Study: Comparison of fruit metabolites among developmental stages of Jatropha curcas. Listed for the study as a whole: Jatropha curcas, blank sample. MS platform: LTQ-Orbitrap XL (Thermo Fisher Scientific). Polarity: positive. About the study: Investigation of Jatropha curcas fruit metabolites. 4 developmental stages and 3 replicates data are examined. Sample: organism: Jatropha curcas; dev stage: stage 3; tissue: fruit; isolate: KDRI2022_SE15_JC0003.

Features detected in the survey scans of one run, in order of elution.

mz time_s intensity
244.191 299 3.2e4
202.997 301 5.6e4
195.088 303 1.9e5
145.050 303 8.3e4
119.107 303 5.9e4
235.175 303 4.9e4
236.178 303 4.1e4
170.096 303 4.0e4
235.170 303 3.5e4
312.013 303 3.2e4
391.284 304 2.7e5
249.206 304 7.4e4
199.029 304 6.8e4
281.247 304 6.6e4
235.186 304 6.2e4
213.149 304 4.1e4
199.133 304 3.7e4
137.133 304 3.5e4
175.036 304 3.3e4
626.279 304 3.3e4
134.987 306 1.9e5
1118.723 306 1.5e5
255.232 306 1.4e5
201.008 306 1.0e5
328.321 306 9.8e4
1146.754 306 9.2e4
143.040 306 8.4e4
436.342 306 7.7e4
179.013 306 7.1e4
120.024 306 6.7e4
300.290 306 6.6e4
223.058 306 6.0e4
144.982 306 5.5e4
419.191 306 4.8e4
181.011 306 4.4e4
266.123 306 4.3e4
342.300 306 3.9e4
283.263 308 3.5e5
218.060 308 1.2e5
551.853 308 8.6e4
267.268 308 8.2e4
237.187 308 6.7e4
297.242 308 6.4e4
236.165 308 6.0e4
207.159 308 4.8e4
189.980 308 4.7e4
151.096 308 4.7e4
269.211 308 4.7e4
284.018 308 4.7e4
553.260 308 4.7e4
121.121 308 4.5e4
371.315 308 4.4e4
176.013 308 4.4e4
227.164 308 4.1e4
110.020 308 3.9e4
155.107 308 3.9e4
195.123 308 3.9e4
564.267 308 3.7e4
415.701 308 3.6e4
282.222 308 3.5e4
100.112 308 3.1e4
236.089 308 3.1e4
819.916 308 3.1e4
818.412 310 2.1e5
163.133 310 1.2e5
130.086 310 1.2e5
176.032 310 8.9e4
134.063 310 6.8e4
392.287 310 6.5e4
127.039 310 6.4e4
175.090 310 5.6e4
269.247 310 5.2e4
150.014 310 5.0e4
241.216 310 4.8e4
545.944 310 4.7e4
207.985 310 4.3e4
113.964 310 4.1e4
107.070 310 3.7e4
153.095 310 3.4e4
314.269 310 3.3e4
145.086 310 3.3e4
127.075 310 3.2e4
148.018 310 3.1e4
540.612 312 3.2e5
116.071 312 1.9e5
115.087 312 1.4e5
204.027 312 1.3e5
1123.678 312 1.2e5
131.052 312 8.6e4
150.058 312 7.6e4
199.181 312 7.1e4
834.407 312 6.9e4
162.071 312 6.5e4
235.175 312 5.6e4
235.185 312 5.3e4
195.063 312 5.0e4
116.053 312 4.9e4
185.117 312 4.8e4
106.992 312 4.8e4
558.585 312 4.7e4
102.093 312 4.6e4
241.180 312 3.6e4
174.128 312 3.6e4
129.576 312 3.6e4
411.700 312 3.5e4
163.060 312 3.3e4
113.060 312 3.1e4
227.201 312 3.1e4
279.159 312 3.0e4
250.051 312 3.0e4
1101.696 314 2.4e5
130.008 314 1.8e5
551.351 314 1.2e5
145.068 314 8.3e4
563.933 314 7.4e4
284.266 314 7.4e4
607.265 314 6.1e4
309.165 314 5.5e4
415.197 314 5.2e4
141.091 314 4.4e4
148.953 314 4.0e4
237.090 314 3.8e4
257.247 314 3.7e4
173.030 314 3.5e4
179.070 314 3.4e4
563.329 314 3.4e4
173.117 314 3.3e4
201.993 316 3.5e5
341.003 316 3.0e5
221.024 316 1.8e5
132.004 316 9.6e4
262.050 316 4.7e4
1124.681 318 8.1e4
821.406 318 7.1e4
829.393 320 1.9e5
647.237 320 1.8e5
429.240 320 1.7e5
335.198 320 5.9e4
156.077 320 5.5e4
174.938 320 4.8e4
258.899 322 2.2e5
342.861 322 1.7e5
201.089 322 1.2e5
228.909 322 1.0e5
512.782 322 8.4e4
662.732 322 5.4e4
746.694 322 4.9e4
830.656 322 4.6e4
108.949 322 4.5e4
494.810 322 4.5e4
245.115 322 4.3e4
320.866 322 4.2e4
223.073 322 3.9e4
728.675 322 3.9e4
832.653 322 3.3e4
410.848 322 3.3e4
296.804 323 2.7e5
380.765 323 2.5e5
510.784 323 2.2e5
678.707 323 1.9e5
426.822 323 1.8e5
594.745 323 1.8e5
762.668 323 1.8e5
464.727 323 1.6e5
846.630 323 1.4e5
548.688 323 1.3e5
532.714 323 1.1e5
122.922 323 1.1e5
214.841 323 1.0e5
632.650 323 1.0e5
716.611 323 9.5e4
764.666 323 8.9e4
680.705 323 8.6e4
196.869 323 8.5e4
174.887 323 8.3e4
280.830 323 8.2e4
596.743 323 8.2e4
382.764 323 7.3e4
771.655 323 6.2e4
634.648 323 6.1e4
897.597 323 5.7e4
614.715 323 5.6e4
322.223 323 5.4e4
914.617 323 5.4e4
1142.660 323 4.6e4
729.674 323 4.4e4
718.610 323 3.9e4
1100.513 323 3.6e4
850.624 323 3.2e4
192.910 325 1.9e5
930.592 325 1.1e5
820.623 325 7.9e4
950.561 325 7.9e4
737.661 325 7.8e4
736.662 325 7.6e4
698.677 325 7.5e4
1016.551 325 6.7e4
813.635 325 5.9e4
550.686 325 5.7e4
981.559 325 5.5e4
122.919 325 5.2e4
653.699 325 5.1e4
446.793 325 4.9e4
122.931 325 4.4e4
855.616 325 4.2e4
1098.515 325 4.1e4
812.636 325 3.8e4
652.700 325 3.6e4
362.831 325 3.0e4
862.604 327 3.4e5
946.566 327 2.8e5
746.647 327 1.6e5
1030.527 327 1.6e5
786.630 327 1.4e5
997.533 327 1.4e5
702.668 327 1.2e5
821.623 327 1.1e5
209.105 327 1.1e5
905.584 327 9.8e4
989.546 327 9.4e4
1116.488 327 9.4e4
661.686 327 9.2e4
1014.553 327 8.6e4
782.638 327 7.9e4
866.599 327 7.7e4
660.687 327 7.2e4
530.754 327 7.0e4
904.585 327 6.7e4
1200.449 327 6.3e4
206.881 327 5.9e4
1034.523 327 5.6e4
1118.487 327 4.7e4
988.547 327 4.6e4
290.839 327 4.6e4
831.110 327 4.3e4
788.130 327 4.3e4
1073.508 327 4.3e4
829.112 327 3.7e4
854.617 327 3.5e4
956.054 327 3.4e4
747.149 327 3.3e4
787.131 327 3.2e4
546.728 328 3.5e5
753.635 328 3.0e5
787.629 328 2.8e5
462.767 328 2.3e5
829.610 328 2.3e5
745.648 328 1.9e5
714.651 328 1.9e5
871.591 328 1.8e5
922.557 328 1.8e5
914.570 328 1.7e5
913.571 328 1.6e5
744.649 328 1.6e5
828.610 328 1.5e5
870.591 328 1.5e5
703.667 328 1.5e5
210.882 328 1.5e5
955.552 328 1.5e5
668.674 328 1.3e5
378.805 328 1.1e5
954.554 328 1.1e5
912.572 328 1.0e5
126.921 328 9.6e4
1040.514 328 9.3e4
1114.489 328 8.2e4
1039.514 328 8.0e4
168.930 328 7.1e4
796.117 328 6.9e4
996.534 328 6.8e4
157.063 328 6.4e4
1081.494 328 6.2e4
880.079 328 6.0e4
1124.476 328 5.6e4
872.092 328 5.0e4
122.918 328 4.4e4
746.149 328 4.3e4
998.035 328 4.2e4
548.726 328 4.1e4
1166.455 328 4.1e4
745.150 328 4.0e4
968.534 328 3.6e4
122.932 328 3.6e4
914.074 328 3.3e4
1048.500 330 3.1e5
837.597 330 2.8e5
294.844 330 2.7e5
1046.502 330 2.6e5
754.634 330 2.5e5
752.636 330 2.1e5
882.574 330 1.9e5
836.598 330 1.9e5
921.558 330 1.9e5
630.689 330 1.8e5
798.613 330 1.8e5
966.536 330 1.7e5
669.673 330 1.7e5
1132.462 330 1.7e5
1130.463 330 1.3e5
920.559 330 1.3e5
1005.520 330 1.2e5
797.615 330 1.1e5
206.891 330 1.1e5
290.855 330 1.0e5
290.852 330 1.0e5
1216.424 330 8.7e4
206.881 330 8.6e4
290.840 330 7.7e4
1004.521 330 6.8e4
838.098 330 6.4e4
754.136 330 6.2e4
922.060 330 4.8e4
795.119 330 4.6e4
1214.425 330 4.4e4
1123.475 330 4.2e4
884.572 330 3.9e4
290.835 330 3.3e4
213.075 331 3.0e5
123.594 331 2.0e5
418.954 331 1.1e5
246.181 331 5.9e4
618.729 331 3.4e4
380.062 333 3.3e5
418.018 333 2.7e5
420.910 333 2.6e5
458.866 333 2.5e5
542.827 333 2.5e5
321.219 333 2.1e5
626.789 333 1.8e5
710.750 333 1.5e5
501.980 333 1.4e5
794.712 333 1.2e5
848.371 333 1.1e5
366.845 333 9.7e4
254.889 333 9.2e4
338.850 333 9.0e4
287.162 333 8.4e4
494.947 333 7.3e4
534.768 333 7.2e4
460.864 333 6.8e4
422.812 333 6.7e4
226.894 333 6.6e4
282.883 333 6.6e4
170.092 333 6.4e4
450.806 333 5.5e4
251.104 333 4.3e4
890.352 333 4.3e4
265.120 333 3.9e4
702.691 333 3.4e4
374.905 335 3.4e5
410.986 335 2.7e5
829.393 335 1.6e5
198.922 335 1.3e5
258.980 335 1.1e5
239.949 335 1.1e5
376.903 335 8.0e4
335.014 335 5.2e4
233.079 335 3.9e4
211.073 335 3.6e4
307.167 335 3.6e4
218.060 335 3.5e4
158.003 337 3.2e5
373.030 337 2.6e5
152.579 337 2.3e5
130.008 337 2.2e5
143.574 337 1.7e5
412.946 337 1.6e5
178.977 337 1.5e5
262.050 337 1.1e5
177.034 337 1.0e5
189.052 337 9.1e4
212.852 337 7.9e4
141.959 337 7.1e4
220.003 337 6.5e4
182.985 337 6.2e4
331.001 337 5.3e4
134.987 337 4.7e4
281.081 337 4.3e4
286.140 337 4.1e4
173.998 337 3.7e4
557.111 339 3.8e5
610.284 339 3.5e5
174.896 339 3.5e5
559.023 339 2.3e5
434.926 339 1.6e5
642.974 339 1.6e5
374.990 339 1.6e5
278.063 339 1.5e5
818.413 339 1.2e5
102.128 339 9.5e4
329.003 339 7.3e4
322.090 339 6.2e4
625.275 339 6.1e4
940.430 339 4.2e4
201.009 339 4.1e4
461.046 339 3.7e4
834.407 339 3.2e4
266.160 341 3.4e5
605.018 341 3.0e5
198.124 341 1.8e5
